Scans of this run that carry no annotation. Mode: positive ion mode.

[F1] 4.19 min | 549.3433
549.3435 100 | 547.3268 97 | 425.2686 13 | 424.2583 27 | 423.2492 9 | 422.2395 18 | 301.1885 14 | 300.1824 54 | 299.1763 71 | 298.1688 23 | 297.1614 9 | 272.1549 11 | 239.1564 10 | 225.1392 10

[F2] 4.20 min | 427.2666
427.2675 100 | 425.3060 5 | 425.2455 5 | 425.2112 6 | 390.2689 4 | 301.1993 5 | 291.2177 5 | 272.1534 6 | 243.1075 5 | 229.1364 6 | 175.1338 4 | 126.0969 5 | 117.0912 6 | 89.0605 4

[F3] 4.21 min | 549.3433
549.3446 100 | 547.3248 27 | 426.2708 6 | 425.2664 13 | 424.2579 10 | 422.2457 4 | 301.1880 16 | 300.1827 72 | 299.1757 58 | 298.1703 3 | 271.1442 5 | 241.1699 4 | 227.1505 3 | 225.1393 5

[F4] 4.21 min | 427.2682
427.2675 100 | 425.2778 4 | 425.1745 7 | 421.2213 5 | 378.2148 4 | 343.0918 4 | 302.1931 4 | 301.2014 6 | 215.1166 4 | 175.1302 5 | 158.0974 4 | 126.0880 4 | 121.0824 4 | 95.0893 5

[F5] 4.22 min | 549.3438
549.3447 100 | 547.3276 14 | 426.2700 7 | 425.2684 12 | 424.2609 9 | 301.1866 14 | 300.1827 65 | 299.1760 58 | 285.1591 3 | 271.1449 3 | 241.1705 4 | 227.1546 3 | 226.1489 3 | 225.1405 3

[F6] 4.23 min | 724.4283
724.4284 100 | 722.4135 32 | 721.3571 18 | 595.3537 16 | 480.2501 10 | 472.8019 14 | 470.2495 10 | 423.2589 16 | 360.2158 10 | 345.1826 13 | 258.1652 15 | 248.0928 11 | 150.0953 18 | 81.0714 14

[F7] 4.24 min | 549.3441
549.3439 100 | 547.3281 9 | 426.2732 6 | 425.2673 13 | 424.2599 6 | 301.1868 14 | 300.1833 58 | 299.1762 59 | 285.1632 3 | 271.1434 3 | 241.1706 3 | 227.1551 3 | 226.1450 3 | 225.1395 5

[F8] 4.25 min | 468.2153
468.2169 100 | 466.1966 10 | 408.1888 26 | 342.1283 19 | 324.1274 15 | 298.1424 10 | 296.1227 24 | 268.1360 9 | 236.1086 15 | 210.1250 11 | 199.0924 9 | 197.1064 12 | 161.0788 9 | 160.0765 16

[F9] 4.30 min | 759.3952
757.4130 27 | 756.3942 32 | 595.3497 27 | 470.2596 46 | 467.2224 34 | 396.2332 25 | 395.2348 100 | 344.1756 27 | 303.1724 91 | 281.1324 42 | 280.1390 44 | 270.1460 56 | 179.0892 20 | 177.0978 19

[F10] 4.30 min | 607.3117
607.3180 53 | 605.3211 21 | 590.3006 26 | 589.3069 100 | 464.2099 26 | 406.2095 25 | 346.1945 38 | 301.1539 95 | 299.1404 36 | 293.1848 44 | 291.1718 67 | 168.1013 83 | 166.0873 71 | 148.0768 45

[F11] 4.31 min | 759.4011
759.4076 88 | 757.3914 32 | 596.3524 25 | 595.3581 56 | 471.2662 34 | 470.2644 63 | 395.2302 77 | 303.1723 56 | 293.1850 27 | 280.1349 100 | 275.1742 22 | 270.1478 60 | 210.1263 42 | 120.0793 23

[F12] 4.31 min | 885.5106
885.5123 100 | 883.4956 65 | 760.4253 19 | 636.3391 15 | 635.3411 26 | 628.4124 9 | 573.3195 8 | 511.2556 8 | 510.2567 16 | 466.2380 11 | 344.1696 10 | 343.1660 30 | 317.2010 8 | 157.1003 8

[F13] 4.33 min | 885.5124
885.5096 100 | 883.5051 49 | 882.4821 14 | 881.4835 9 | 761.4316 20 | 760.4273 27 | 758.4087 14 | 636.3419 11 | 635.3483 32 | 634.3329 11 | 633.3267 12 | 517.3142 15 | 510.2646 12 | 343.1670 41

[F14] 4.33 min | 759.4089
759.4137 100 | 757.4003 22 | 596.3448 25 | 595.3498 51 | 470.2663 28 | 405.2156 29 | 395.2355 39 | 346.1859 26 | 345.1857 47 | 303.1712 88 | 280.1316 52 | 275.1742 44 | 270.1485 49 | 252.1387 32

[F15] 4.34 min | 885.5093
885.5103 100 | 883.4949 36 | 882.4824 7 | 881.5019 7 | 761.4359 21 | 760.4260 39 | 759.4226 6 | 635.3466 26 | 634.3390 7 | 517.3258 8 | 510.2649 11 | 509.2546 10 | 508.2473 11 | 343.1656 19

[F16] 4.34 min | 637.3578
637.3613 100 | 635.3495 32 | 634.3359 33 | 619.3456 14 | 494.2604 33 | 387.1888 20 | 385.1722 29 | 369.1831 32 | 367.1636 15 | 309.1624 15 | 301.1586 15 | 222.1115 20 | 220.0969 19 | 126.0937 14

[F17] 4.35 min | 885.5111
885.5094 100 | 883.5009 34 | 882.4844 8 | 761.4293 13 | 760.4316 25 | 759.4131 8 | 636.3399 16 | 635.3442 19 | 633.3250 9 | 517.3183 8 | 509.2469 10 | 508.2502 15 | 344.1704 10 | 343.1664 33

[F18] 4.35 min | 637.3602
637.3641 100 | 635.3595 11 | 512.2779 34 | 495.2749 14 | 494.2634 22 | 387.1915 21 | 385.1858 12 | 370.1857 11 | 369.1826 15 | 351.1714 12 | 309.1612 9 | 300.1426 11 | 222.1123 12 | 150.0904 14

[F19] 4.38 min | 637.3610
637.3555 100 | 513.2829 14 | 494.2689 18 | 369.1828 30 | 351.1625 18 | 345.1756 17 | 325.1599 13 | 310.1602 13 | 309.1562 20 | 303.1745 16 | 301.1515 39 | 222.1141 15 | 220.0975 34 | 182.0866 14

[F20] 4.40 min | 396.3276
396.3269 100 | 386.7012 5 | 379.2859 5 | 377.2726 12 | 359.2610 7 | 254.9709 4 | 217.0993 4 | 213.1777 4 | 163.0793 4 | 146.8566 5 | 145.0986 6 | 133.0847 6 | 125.1000 8 | 87.0435 6

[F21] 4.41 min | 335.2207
335.2197 100 | 318.2330 8 | 282.2268 9 | 271.2020 9 | 259.1615 9 | 243.1690 9 | 206.0455 9 | 188.1175 10 | 179.1417 9 | 171.1194 8 | 168.0720 11 | 137.0998 10 | 109.1011 8 | 82.0771 11

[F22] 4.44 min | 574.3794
574.3754 52 | 572.3182 9 | 559.3741 12 | 558.3566 11 | 557.3555 10 | 403.3205 10 | 319.1903 8 | 300.2065 9 | 244.1382 8 | 177.1113 13 | 144.1120 8 | 143.1078 100 | 133.0894 20 | 89.0606 21

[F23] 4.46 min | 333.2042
333.2038 100 | 316.1930 8 | 315.1909 36 | 287.2124 9 | 286.1778 10 | 273.0275 8 | 209.0362 9 | 203.1837 9 | 191.1424 8 | 181.0990 10 | 157.1238 9 | 146.0660 9 | 131.0872 12 | 95.0174 8

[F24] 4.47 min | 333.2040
333.2033 100 | 331.2006 8 | 322.6603 10 | 320.1510 7 | 261.1822 8 | 227.1482 12 | 220.1053 11 | 186.0910 7 | 185.1407 8 | 172.1127 10 | 170.1696 8 | 155.0890 14 | 152.0580 8 | 123.1175 10

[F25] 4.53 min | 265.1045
265.1068 100 | 261.1176 6 | 249.1968 10 | 241.1186 9 | 231.1134 13 | 222.9300 9 | 191.1472 11 | 158.1035 8 | 141.0755 6 | 115.1074 6

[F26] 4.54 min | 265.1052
265.1035 100 | 263.1622 12 | 254.1574 7 | 249.1989 5 | 232.1175 5 | 220.1066 4 | 214.0843 5 | 205.0562 7 | 198.0813 7 | 121.0886 6 | 118.9112 5 | 117.0934 5 | 117.0688 4

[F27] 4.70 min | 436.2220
436.2206 53 | 376.2036 8 | 323.0027 6 | 312.1409 15 | 311.1372 65 | 297.1673 18 | 252.1212 22 | 251.1183 100 | 238.1074 7 | 237.1533 7 | 237.1076 6 | 234.0891 7 | 135.1173 10 | 83.0869 7

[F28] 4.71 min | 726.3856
726.3872 100 | 724.3712 14 | 602.3055 10 | 601.3021 22 | 600.2883 9 | 599.2881 21 | 583.2875 8 | 541.2794 14 | 416.1987 18 | 398.1888 6 | 344.1746 12 | 343.1650 12 | 309.1227 9 | 150.0938 6

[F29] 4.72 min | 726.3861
726.3873 100 | 724.3679 10 | 601.2996 16 | 600.2852 5 | 599.2877 10 | 583.2890 7 | 542.2798 6 | 541.2822 9 | 416.1984 12 | 344.1726 13 | 343.1674 13 | 342.1613 5 | 309.1241 8 | 150.0930 8

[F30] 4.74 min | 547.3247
547.3289 100 | 545.3193 25 | 531.2932 7 | 424.1672 16 | 423.2484 33 | 422.2432 98 | 420.2281 12 | 348.2088 20 | 346.1953 10 | 291.1963 7 | 271.1459 13 | 256.1533 18 | 255.1509 55 | 234.1118 8

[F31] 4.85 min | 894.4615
586.2520 10 | 585.2539 32 | 584.2508 100 | 583.2576 5 | 386.1787 6 | 310.2336 3 | 309.2099 6 | 297.1224 4 | 283.1345 4 | 266.0837 3 | 265.1244 4 | 202.0509 9 | 183.1136 3 | 148.0416 9

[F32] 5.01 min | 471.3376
471.3364 4 | 469.2072 4 | 454.3075 4 | 453.3064 14 | 172.1409 13 | 171.1386 100 | 89.0600 3

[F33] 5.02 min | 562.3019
562.3073 100 | 534.3116 27 | 463.2294 17 | 449.2153 16 | 399.2444 30 | 350.1528 15 | 322.1536 28 | 300.1713 27 | 286.1560 24 | 272.1757 23 | 213.1623 17 | 191.0849 25 | 159.0934 30 | 133.0852 16

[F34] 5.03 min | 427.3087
410.2867 5 | 409.2772 15 | 172.1422 10 | 171.1379 100

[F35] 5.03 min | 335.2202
335.2188 100 | 333.2755 2 | 333.2039 26 | 317.2139 3 | 315.1799 2 | 279.2350 3 | 275.1924 2 | 245.0563 2 | 206.0205 2 | 191.0538 2 | 161.0981 2 | 148.0692 2 | 115.9649 2 | 111.0483 2

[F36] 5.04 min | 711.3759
711.3780 100 | 709.3611 21 | 587.2969 56 | 586.2881 88 | 569.2841 18 | 462.2113 33 | 461.2069 74 | 459.1941 24 | 443.2007 34 | 425.1870 18 | 413.2659 20 | 401.1849 15 | 397.2213 18 | 343.1714 17

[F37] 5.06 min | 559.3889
559.3890 14 | 542.3602 4 | 541.3594 20 | 172.1416 9 | 171.1380 100 | 133.0854 6 | 89.0602 6

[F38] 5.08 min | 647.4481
647.4420 5 | 337.2256 3 | 336.2224 19 | 335.2195 100 | 172.1427 3 | 171.1386 24

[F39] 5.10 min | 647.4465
647.4409 9 | 629.4099 6 | 337.2289 3 | 336.2225 21 | 335.2201 100 | 172.1422 5 | 171.1382 38

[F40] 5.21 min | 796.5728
413.2662 29 | 411.2512 81 | 408.3110 43 | 407.2979 18 | 406.2954 62 | 392.2865 22 | 391.2845 100 | 389.2695 38 | 373.2736 59 | 372.2630 17 | 371.2578 63 | 355.2639 46 | 325.2520 25 | 309.2583 36

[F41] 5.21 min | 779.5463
392.2877 26 | 391.2844 100 | 389.2700 25 | 374.2784 17 | 373.2740 64 | 372.2611 9 | 371.2583 37 | 356.2670 17 | 355.2632 62 | 353.2478 8 | 337.2518 15 | 325.2511 15 | 310.2616 10 | 309.2577 49

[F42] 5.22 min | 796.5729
413.2650 22 | 412.2535 24 | 411.2513 100 | 408.3093 16 | 407.2977 17 | 406.2962 75 | 391.2841 42 | 389.2675 47 | 373.2733 31 | 372.2608 18 | 371.2583 67 | 355.2625 15 | 353.2490 15 | 325.2530 27

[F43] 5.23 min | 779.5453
392.2849 20 | 391.2854 89 | 390.2717 27 | 389.2690 100 | 374.2777 12 | 373.2742 48 | 372.2620 22 | 371.2584 92 | 355.2639 29 | 353.2455 17 | 337.2525 9 | 326.2542 12 | 325.2527 44 | 309.2597 24

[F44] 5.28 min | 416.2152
416.2176 4 | 399.3337 12 | 381.3091 6 | 215.1831 4 | 213.1631 6 | 147.0665 4 | 145.1002 3 | 135.0796 14 | 120.0893 13 | 119.0859 100

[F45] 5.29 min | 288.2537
288.2518 100 | 257.1104 4 | 243.2480 5 | 242.2454 12 | 229.1548 6 | 228.2048 8 | 227.2027 16 | 189.1646 4 | 183.1772 8 | 122.0897 5 | 106.0874 96 | 106.0658 4 | 89.0793 5 | 88.0752 47

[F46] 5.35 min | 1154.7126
1154.7113 82 | 652.3844 20 | 651.3932 26 | 633.3834 23 | 616.3755 25 | 615.3644 31 | 487.3338 41 | 486.3211 100 | 469.3075 19 | 468.3139 94 | 357.1426 17 | 339.2622 17 | 259.0986 13 | 184.0642 14

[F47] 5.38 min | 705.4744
375.2946 4 | 358.2847 46 | 357.2783 100 | 313.2370 11 | 296.2296 5 | 295.2268 20 | 277.2173 14 | 243.2138 6 | 229.1974 4 | 201.1627 4 | 175.1495 4 | 161.1297 5 | 149.1321 6 | 135.1152 7

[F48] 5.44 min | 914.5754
524.2849 4 | 523.2885 11 | 522.2825 47 | 350.2706 3 | 339.2740 4 | 338.2777 20 | 337.2734 100 | 173.0196 4

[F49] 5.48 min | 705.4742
375.2875 10 | 374.2761 4 | 373.2743 25 | 358.2817 28 | 357.2786 100 | 356.2666 5 | 355.2634 20 | 339.2687 6 | 337.2529 6 | 295.2302 4 | 277.2166 4 | 247.1680 6 | 215.1795 6 | 161.1317 4

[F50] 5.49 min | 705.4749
375.2891 9 | 374.2790 5 | 373.2738 25 | 358.2820 34 | 357.2787 100 | 356.2658 5 | 355.2626 23 | 339.2684 6 | 337.2513 6 | 295.2264 4 | 277.2160 9 | 247.1696 5 | 221.1532 5 | 215.1799 6

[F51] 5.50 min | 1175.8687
787.6027 4 | 786.5955 17 | 785.5926 35 | 783.5774 5 | 375.2891 15 | 373.2757 4 | 359.2875 3 | 358.2822 28 | 357.2791 100 | 339.2679 5

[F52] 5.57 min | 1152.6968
1152.6959 77 | 651.3898 40 | 649.3664 36 | 633.3732 30 | 631.3569 21 | 503.3188 21 | 502.3129 50 | 487.3276 35 | 486.3200 89 | 485.3086 32 | 484.3075 100 | 456.3053 22 | 355.2687 69 | 148.0607 28

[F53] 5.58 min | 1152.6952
1152.6919 100 | 651.3793 50 | 650.3696 19 | 649.3716 22 | 633.3735 28 | 504.3334 30 | 502.3105 23 | 487.3263 30 | 486.3231 67 | 485.3108 23 | 484.3125 52 | 468.3146 26 | 339.2660 22 | 148.0620 45

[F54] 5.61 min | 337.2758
337.2737 100 | 335.2475 12 | 335.2130 17 | 226.1571 8 | 207.1903 7 | 137.1327 8 | 135.1187 7 | 132.0150 11 | 123.1171 9 | 97.0665 7 | 95.0845 9 | 91.0528 8 | 84.0453 8 | 83.0514 11

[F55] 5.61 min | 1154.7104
1154.7073 52 | 1152.6865 29 | 651.3876 54 | 633.3761 56 | 504.3356 34 | 502.3148 27 | 500.2743 46 | 487.3267 27 | 486.3232 100 | 484.3020 40 | 469.3102 29 | 468.3116 61 | 339.2721 31 | 148.0596 37

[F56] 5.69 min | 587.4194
587.4181 12 | 570.3951 6 | 569.3906 15 | 200.1736 13 | 199.1697 100 | 133.0860 6 | 89.0607 4

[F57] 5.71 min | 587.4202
587.4183 12 | 570.3920 6 | 569.3887 13 | 200.1737 11 | 199.1695 100 | 133.0865 6 | 89.0601 4

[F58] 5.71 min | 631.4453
631.4435 15 | 614.4218 5 | 613.4163 13 | 200.1729 14 | 199.1696 100 | 133.0872 5 | 89.0593 7

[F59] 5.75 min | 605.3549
605.3508 100 | 602.3951 5 | 553.8701 7 | 547.3520 7 | 484.2783 9 | 447.3386 6 | 416.2815 12 | 277.2148 8 | 256.2612 7 | 190.0821 21 | 173.0533 12 | 133.0872 6 | 133.0654 5 | 89.0596 6

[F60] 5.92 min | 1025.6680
1025.6671 100 | 1008.6718 22 | 615.3641 23 | 522.3490 20 | 505.3289 14 | 486.3206 33 | 469.3220 14 | 468.3100 89 | 385.1866 13 | 357.2784 28 | 339.2715 38 | 321.2583 24 | 241.0805 15 | 148.0611 76

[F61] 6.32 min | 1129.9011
755.6097 7 | 754.6062 22 | 753.6034 43 | 736.5952 5 | 735.5928 9 | 360.2982 26 | 359.2949 100 | 342.2877 3 | 341.2840 11 | 323.2735 5 | 263.2001 4 | 249.1852 4 | 195.1388 5 | 149.1326 4

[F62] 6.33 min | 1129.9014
755.6104 6 | 754.6066 23 | 753.6035 44 | 736.5947 5 | 735.5936 9 | 361.3013 3 | 360.2981 26 | 359.2948 100 | 341.2840 12 | 323.2730 5 | 263.2008 3 | 249.1851 4 | 195.1385 5 | 163.1485 3

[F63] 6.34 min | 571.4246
571.4241 9 | 554.3987 5 | 553.3951 15 | 228.2043 16 | 227.2008 100 | 133.0860 5 | 89.0599 4

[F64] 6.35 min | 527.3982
527.3998 5 | 510.3724 4 | 509.3687 13 | 228.2039 15 | 227.2009 100 | 133.0860 4

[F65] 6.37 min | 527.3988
527.3986 4 | 510.3709 4 | 509.3689 15 | 228.2043 16 | 227.2008 100 | 89.0601 3

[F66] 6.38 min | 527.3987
527.3984 5 | 510.3710 5 | 509.3694 15 | 228.2046 15 | 227.2010 100 | 133.0866 3 | 89.0603 3

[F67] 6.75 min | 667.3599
667.3690 100 | 665.3878 28 | 608.3524 12 | 607.3442 24 | 547.3306 16 | 487.3032 9 | 427.2789 8 | 367.2657 5 | 325.2741 27 | 307.2652 17 | 227.2003 18 | 175.0940 6 | 149.1351 5 | 89.0617 6

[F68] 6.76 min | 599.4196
599.4191 21 | 597.1899 5 | 299.2557 13 | 255.2347 4 | 228.2055 14 | 227.2003 100 | 89.0615 5

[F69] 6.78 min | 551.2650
551.2662 73 | 549.3373 8 | 524.2624 6 | 523.2718 9 | 495.2744 8 | 493.2750 7 | 471.3005 9 | 255.2304 12 | 253.2148 7 | 232.2120 6 | 231.2123 37 | 228.2047 10 | 227.2005 100 | 133.0987 6

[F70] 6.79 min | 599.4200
599.4176 13 | 597.1843 6 | 228.2040 13 | 227.2013 100

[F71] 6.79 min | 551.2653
551.2657 28 | 549.3339 4 | 523.2747 5 | 493.2790 4 | 255.2298 9 | 253.2157 4 | 231.2108 5 | 228.2036 10 | 227.2011 100 | 133.0852 3 | 89.0602 3

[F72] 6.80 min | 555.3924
555.3922 20 | 553.2971 8 | 552.2651 5 | 228.2043 15 | 227.2009 100

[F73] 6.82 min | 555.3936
555.3928 12 | 553.3065 3 | 228.2043 14 | 227.2010 100

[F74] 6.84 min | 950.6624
950.6620 35 | 299.2563 3 | 256.2321 14 | 255.2318 100 | 133.0860 9 | 131.0868 3 | 89.0593 4 | 87.0426 3

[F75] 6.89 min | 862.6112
862.6086 37 | 256.2354 16 | 255.2321 100 | 177.1113 4 | 133.0870 10 | 89.0603 7

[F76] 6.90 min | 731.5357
731.5353 28 | 714.5106 4 | 713.5056 8 | 256.2361 17 | 255.2324 100 | 177.1116 3 | 133.0866 6 | 89.0595 4

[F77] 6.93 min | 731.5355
731.5367 16 | 713.5058 6 | 256.2360 18 | 255.2321 100 | 133.0861 6 | 89.0598 5

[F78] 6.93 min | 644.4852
644.4893 3 | 642.4799 37 | 626.4553 3 | 625.4534 9 | 256.2353 20 | 255.2322 100 | 133.0860 4 | 89.0595 5

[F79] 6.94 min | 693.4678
693.4650 11 | 691.4604 100

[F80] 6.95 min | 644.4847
644.4851 3 | 642.4799 39 | 625.4517 11 | 256.2353 18 | 255.2321 100 | 133.0864 5 | 89.0600 4

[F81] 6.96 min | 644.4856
644.4829 3 | 642.4789 40 | 626.4573 4 | 625.4535 10 | 256.2356 19 | 255.2323 100 | 133.0864 5 | 89.0601 4

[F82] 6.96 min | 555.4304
555.4313 6 | 538.4022 3 | 537.4003 13 | 256.2356 16 | 255.2321 100

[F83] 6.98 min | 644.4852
642.4796 37 | 626.4560 4 | 625.4520 12 | 256.2361 18 | 255.2323 100 | 133.0861 6 | 89.0602 5

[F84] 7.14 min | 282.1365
282.1351 91 | 265.1291 15 | 264.1247 51 | 253.1274 16 | 252.1276 100 | 250.1262 14 | 243.1235 44 | 242.1263 13 | 241.1216 59 | 231.1202 16 | 229.1233 20 | 223.1227 19 | 222.1168 67 | 221.1094 14

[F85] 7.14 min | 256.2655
256.2632 100 | 214.2216 4 | 210.1520 2 | 197.0958 3 | 183.1468 3 | 157.1007 2 | 128.8719 2 | 116.1052 5 | 110.8481 4 | 97.1049 4 | 89.0575 3 | 88.0765 2 | 85.1016 2 | 83.0381 2

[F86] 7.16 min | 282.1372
282.1382 55 | 265.1300 11 | 264.1273 43 | 259.1326 7 | 252.1281 100 | 243.1208 32 | 242.1323 10 | 241.1233 35 | 229.1239 23 | 222.1200 16 | 215.1074 12 | 214.1022 15 | 195.1000 8 | 168.0706 7

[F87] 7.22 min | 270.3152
270.3141 100 | 240.2601 6 | 195.1386 7 | 165.1221 10 | 142.9536 8 | 136.1229 6 | 135.1192 11 | 97.1013 6

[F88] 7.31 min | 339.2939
339.2919 100 | 323.2570 10 | 297.2422 9 | 278.2276 7 | 277.2202 7 | 265.2600 7 | 258.1541 7 | 231.2083 6 | 211.0981 7 | 203.1314 7 | 135.1160 11 | 111.1214 8 | 81.0701 11 | 75.0254 10

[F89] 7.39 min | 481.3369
479.3347 73 | 474.2229 4 | 467.6512 4 | 289.6917 6 | 284.2724 12 | 283.2641 100 | 269.2439 5 | 194.1160 5 | 178.1091 4 | 138.0943 7 | 133.0880 12 | 124.0813 5 | 102.0700 7 | 87.0447 11

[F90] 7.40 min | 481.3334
479.3337 58 | 465.3792 5 | 388.0831 5 | 284.2681 11 | 283.2621 100 | 283.1764 4 | 270.2584 5 | 239.2351 9 | 233.2309 4 | 177.1177 7 | 133.0871 31 | 89.0607 17 | 87.0434 4 | 81.0719 7

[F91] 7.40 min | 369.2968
369.2951 100 | 367.3306 5 | 367.2668 6 | 367.1669 7 | 326.3272 5 | 242.1270 3 | 221.1435 5 | 217.1968 5 | 187.1557 5 | 177.1636 3 | 136.1226 7 | 135.1202 3 | 123.1211 3

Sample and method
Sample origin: Homo sapiens
Acquired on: maXis impact HD
Extract: 90% ethanol-water
Material: stool (fecal swab)
Method: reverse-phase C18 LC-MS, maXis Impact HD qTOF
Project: American Gut Phase 1 - Metabolomics
Tags: human, stool, fecal, metabolome
